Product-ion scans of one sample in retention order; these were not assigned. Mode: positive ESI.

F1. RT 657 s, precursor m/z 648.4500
337.1080 32
447.2977 6
648.4501 999

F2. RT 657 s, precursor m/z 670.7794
333.1709 11
647.4440 17
647.7792 33
648.1147 814
648.4504 999
648.5667 12
648.7842 651
648.8879 11
649.1201 252
649.4509 97
649.7853 26
667.4545 13
667.7989 11

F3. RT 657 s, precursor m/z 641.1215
117.0923 86
157.1075 72
175.1359 74
186.1281 70
233.1775 57
313.2033 75
317.1772 229
331.2119 74
351.2268 103
371.2441 72
380.2500 192
380.7535 81
389.2541 168
409.2723 189
409.7731 97
429.2842 65
438.2918 242
438.7977 115
447.2967 221
448.3017 77
467.3142 202
467.8194 122
496.3362 164
496.8340 84
505.3392 120
525.3536 76
525.8581 59
554.3776 79
563.3807 51
623.1024 51
638.0988 985
638.4357 999
638.7684 609
638.9608 102
639.1055 317
639.4504 112

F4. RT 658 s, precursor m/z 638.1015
117.0935 105
157.1067 53
158.9658 247
175.1326 86
226.9541 365
233.1763 78
313.1994 71
331.2125 55
351.2294 125
371.2450 90
380.2484 284
389.2555 199
400.2674 52
409.2713 250
409.7750 84
429.2871 86
438.2914 269
438.7952 85
447.2968 261
448.3020 78
466.3018 58
467.3141 187
467.8150 122
496.3375 208
496.8369 86
505.3396 112
506.3472 55
525.3589 105
525.8599 55
554.3720 71
554.8871 50
583.4060 55
603.4165 80
612.4221 52
621.4257 52
638.0999 999

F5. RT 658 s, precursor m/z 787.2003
226.9549 19
648.1183 12
648.4566 12
764.0722 14
764.2016 789
764.3683 15
764.5354 999
764.7247 10
764.8704 674
765.0793 12
765.2051 310
765.5410 167
765.8710 62
766.1982 15
783.2160 12
783.5453 43
783.8804 52
784.2216 46
784.5548 33
785.5569 56
785.6133 43

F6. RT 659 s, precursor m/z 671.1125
647.4436 15
647.7784 21
648.1165 859
648.4506 999
648.7847 643
649.0499 16
649.1194 336
649.4530 97
649.7869 31
667.7993 14
668.1338 11

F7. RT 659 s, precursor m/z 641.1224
117.0934 153
157.1052 78
175.1361 89
313.2005 137
317.1759 253
331.2138 99
342.2253 64
351.2287 112
371.2458 102
380.2519 280
380.7517 144
389.2544 202
409.2722 283
409.7726 128
429.2855 81
438.2947 314
438.7919 176
439.2945 79
447.2988 289
467.3148 248
467.8136 114
496.3372 232
496.8381 107
505.3356 158
525.3561 141
525.8606 67
554.3743 79
563.3850 108
621.4263 89
638.0977 782
638.4355 999
638.7701 619
638.9547 182
639.1043 269
639.3995 87
639.4415 130

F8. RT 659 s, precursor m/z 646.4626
117.0931 193
313.2013 236
317.1741 492
337.1075 999
380.2506 273
380.7529 178
389.2542 405
409.2721 278
409.7734 184
438.2924 341
438.7950 213
447.2969 438
467.3177 270
496.3352 258
496.8399 174
505.3421 338
525.3622 213
563.3842 290
621.4258 338
643.4924 439
644.5054 223

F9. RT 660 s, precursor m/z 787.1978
187.0385 12
226.9538 17
648.1226 18
648.4470 18
648.7832 14
750.2597 12
763.9998 13
764.0550 14
764.2017 898
764.3521 18
764.5369 999
764.8709 727
765.2050 369
765.5400 147
765.7748 12
765.8741 63
766.2070 12
771.5265 11
783.2137 11
783.5480 71
783.8837 82
784.2137 59
784.5557 37
784.8796 11
785.5566 69

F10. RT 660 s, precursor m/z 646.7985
117.0948 153
175.1348 140
313.2035 149
331.2120 153
337.1089 999
380.2527 227
389.2547 369
409.2710 249
409.7759 154
438.2948 297
447.2965 381
467.3131 239
467.8151 145
496.3337 188
505.3419 286
525.3575 169
563.3815 250
621.4255 372

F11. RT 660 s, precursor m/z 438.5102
436.2663 23
436.4000 30
438.5080 999

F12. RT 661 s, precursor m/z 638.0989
90.9787 180
117.0925 298
158.9667 354
175.1355 198
186.1257 147
215.1487 133
226.9538 833
313.2033 232
322.2076 116
331.2138 164
342.2242 149
351.2313 291
371.2446 240
380.2506 584
380.7560 185
389.2572 505
409.2718 736
409.7748 252
429.2867 179
438.2938 658
438.7938 364
439.2926 119
447.2971 627
467.3152 748
467.8158 249
487.3347 134
496.3347 458
496.8365 201
505.3382 308
525.3538 345
525.8583 182
554.3795 189
563.3847 227
603.4182 199
621.4255 148
638.0987 999

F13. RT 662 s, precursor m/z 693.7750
158.9660 83
216.9234 47
226.9532 106
352.8972 23
642.4362 24
647.7744 26
648.1150 999
648.3251 28
648.4491 998
648.7845 720
649.1174 300
649.4522 118
649.7833 30
667.4570 54
667.8006 76
668.1395 34
668.4684 43
681.2374 27
681.4724 29
690.2784 30
690.4339 23
690.4993 63
690.5684 48
690.7917 34
690.9980 54
691.1324 35
691.4723 890
691.5645 83
691.7343 241
691.8038 768
691.9123 27
691.9818 239
692.0626 38
692.1392 557
692.2297 128

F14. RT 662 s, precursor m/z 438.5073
129.9881 25
435.2769 27
436.4000 24
438.5084 999

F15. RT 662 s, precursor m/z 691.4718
158.9670 42
216.9236 45
226.9527 52
403.2470 24
648.1139 999
648.3183 34
648.4517 878
648.7855 563
649.1201 180
649.4506 111
649.7855 32
666.7863 39
667.1283 39
667.4641 119
667.7992 114
668.1315 51
668.4637 25
688.5209 88
689.0107 22
689.4547 65
689.5220 137
689.6650 56
689.8642 60
689.9522 38
691.4738 609

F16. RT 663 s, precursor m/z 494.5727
90.9784 174
158.9657 205
226.9545 141
242.2863 30
492.4644 62
494.5714 999

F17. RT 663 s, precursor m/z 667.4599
90.9779 10
226.9531 21
647.7922 14
647.9672 11
648.1163 999
648.4497 997
648.5798 14
648.7017 13
648.7847 544
649.1179 218
649.4529 67
649.7844 18
651.7075 10
664.4737 52
665.4774 13
665.5771 43
667.4630 201

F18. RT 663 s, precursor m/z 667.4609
117.0915 12
226.9530 29
647.7720 12
648.1144 999
648.2975 12
648.4488 921
648.7827 552
649.1193 202
649.4530 45
649.7852 19
651.9510 11
664.4741 39
665.4763 29
665.5757 58
667.4611 294

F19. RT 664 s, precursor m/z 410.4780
107.9682 43
410.4761 999

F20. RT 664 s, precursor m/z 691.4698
158.9650 64
226.9514 111
265.9672 34
496.3373 44
648.0109 35
648.1173 803
648.3530 46
648.4498 999
648.7830 483
649.1179 260
649.4470 107
649.7910 51
666.7943 100
667.1155 47
667.4636 325
667.7966 295
668.1276 152
668.4600 34
668.8046 46
688.2291 36
688.4808 82
688.5309 100
688.7296 44
689.4833 113
689.5356 162
689.6718 95
689.7022 108
689.8680 54
689.9550 111
691.4698 845

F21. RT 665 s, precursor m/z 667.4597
158.9698 12
226.9530 27
389.2560 14
647.7153 12
648.1154 869
648.3365 16
648.4493 999
648.7833 566
649.0377 15
649.1171 224
649.4553 45
651.7023 16
664.4725 84
665.4724 33
665.5725 93
667.4609 799

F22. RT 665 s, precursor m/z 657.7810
233.1780 20
315.1613 36
317.1750 999
318.1783 199
319.1806 29
345.2049 18
371.2527 36
387.2368 20
389.2549 44
409.2719 39
409.7720 31
438.2875 19
447.2975 50
466.3038 17
467.3126 18
496.8279 16
505.3208 17
563.3775 29
564.3744 21
621.4152 26
642.1005 34
654.4534 23
654.5450 67
655.5111 89
657.7797 484

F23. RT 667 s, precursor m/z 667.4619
158.9650 11
226.9533 15
438.3022 9
447.2930 7
467.3163 7
621.4246 7
647.9459 6
648.1154 430
648.4499 429
648.6631 6
648.7840 246
649.1175 87
649.4518 27
651.7109 7
651.9482 10
663.9431 8
664.4719 40
664.6099 6
665.4714 16
665.5721 43
667.4622 999

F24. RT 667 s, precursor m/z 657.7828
175.1362 28
315.1568 40
317.1750 999
318.1803 205
319.1799 39
345.2143 26
351.2269 26
371.2460 22
373.2426 20
380.2520 38
409.2709 27
438.2907 33
447.2995 29
467.3178 50
467.8156 46
496.3394 22
505.3398 22
554.3715 27
563.3822 21
642.1062 45
654.4475 33
654.5304 53
655.4351 27
655.5092 58
655.5416 50
657.7801 755

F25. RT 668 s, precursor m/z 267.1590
249.1497 177
265.1390 123
267.1592 999

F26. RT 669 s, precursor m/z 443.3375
179.0693 53
259.0394 85
315.0984 43
333.1069 38
337.1095 21
389.1754 56
440.5164 53
441.3206 30
443.3383 999

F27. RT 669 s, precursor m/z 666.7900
158.9666 43
226.9550 61
380.2519 43
389.2532 57
409.2736 31
447.2935 63
467.3178 32
563.3820 38
621.4229 40
648.1149 695
648.4499 750
648.7842 328
649.1236 136
649.4505 31
663.2033 56
663.4738 354
663.7021 39
664.4757 228
664.5451 42
666.7917 999

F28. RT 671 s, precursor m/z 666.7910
226.9520 42
380.2468 63
389.2559 35
409.2701 57
438.2941 52
447.2977 46
467.3085 47
505.3385 54
563.3763 40
621.4215 53
648.1138 391
648.4468 359
648.7856 196
649.1168 82
663.2151 33
663.4702 260
663.7062 32
664.4749 156
664.5972 34
666.7900 999

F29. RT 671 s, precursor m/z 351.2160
80.9491 44
333.2068 69
349.1947 233
351.2175 999

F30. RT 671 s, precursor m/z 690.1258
158.9650 12
216.9264 11
226.9538 29
375.2518 12
648.1102 28
648.4481 43
648.7889 21
666.7946 56
667.0122 11
667.1199 70
667.4610 884
667.5617 11
667.6983 24
667.7958 999
667.9228 15
667.9803 11
668.0309 13
668.1302 666
668.3225 14
668.4645 327
668.7993 99
669.1298 27
669.4252 10
669.4716 15
686.8101 26
687.1365 18
687.4701 23
687.5185 51
687.9849 13
688.2277 15
688.4816 28
688.5280 26
688.5885 17

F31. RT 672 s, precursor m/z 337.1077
149.0565 19
335.1867 164
337.1068 999

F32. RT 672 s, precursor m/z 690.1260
226.9543 11
648.1093 17
648.4440 20
666.7919 42
667.1266 43
667.3151 13
667.4619 887
667.6301 11
667.6890 17
667.7953 999
667.9938 18
668.1306 724
668.4651 331
668.8022 97
669.1339 34
687.5403 26
687.8016 11
688.2251 11
688.4715 13
688.5212 30

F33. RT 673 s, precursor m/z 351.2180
333.2049 53
349.1993 320
351.2170 999

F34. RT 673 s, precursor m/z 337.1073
335.1867 140
337.1077 999

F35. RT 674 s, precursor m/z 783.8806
129.9883 20
226.9508 16
409.2708 12
438.2887 25
667.4623 23
667.7955 21
668.1316 28
701.5089 17
754.1079 19
760.5316 15
764.1998 549
764.5342 640
764.7886 28
764.8689 346
765.2005 179
765.5369 67
765.7668 27
765.8759 14
769.5134 12
780.2836 13
780.5316 25
780.7678 15
781.5284 25
782.1940 12
783.8801 999

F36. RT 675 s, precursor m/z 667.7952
666.7881 19
667.1235 18
667.4609 891
667.6211 5
667.7957 999
668.1297 685

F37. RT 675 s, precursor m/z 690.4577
226.9511 11
666.7923 12
667.1234 20
667.4617 914
667.6270 11
667.7960 999
668.1302 669
668.4650 284
668.7988 122
669.1302 38
669.4687 11
687.1389 11
687.5179 17
688.5339 13

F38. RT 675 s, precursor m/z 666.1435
226.9526 178
380.2467 403
389.2524 256
409.2708 463
438.2915 268
438.7945 197
447.2962 372
467.3120 381
496.3358 273
505.3383 404
525.3553 233
563.3801 212
621.4232 238
662.5836 191
662.9464 205
663.2031 430
663.2516 218
663.4686 999
664.4692 378
666.1422 175

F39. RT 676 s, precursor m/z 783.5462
226.9523 18
467.3129 12
525.3538 17
667.4542 18
667.7896 23
668.1313 17
668.4604 19
701.5114 16
764.0887 12
764.1994 517
764.5347 572
764.7714 16
764.8690 335
765.1055 12
765.2056 196
765.2818 12
765.5344 67
765.7628 15
780.2799 25
780.5520 20
780.7868 11
781.5388 11
781.6105 13
783.5458 999

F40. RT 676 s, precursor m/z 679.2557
158.9657 19
226.9536 32
337.1076 487
338.1113 130
365.1381 999
366.1414 202
380.2498 18
389.2530 43
409.2746 24
438.2946 22
447.2997 36
505.3376 38
563.3840 26
608.4743 18
622.4260 21
657.4521 36
657.7900 18
658.1117 31
676.4547 18
676.5534 19
676.7958 91
676.9637 18
677.1282 88
677.4661 121

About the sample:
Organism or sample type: Homo sapiens
Acquired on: impact
Extract: methanol-water (1:1)
Method: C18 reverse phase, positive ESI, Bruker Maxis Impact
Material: feces
Clinical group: healthy
Data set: SEED Grants - - Fecal
Repository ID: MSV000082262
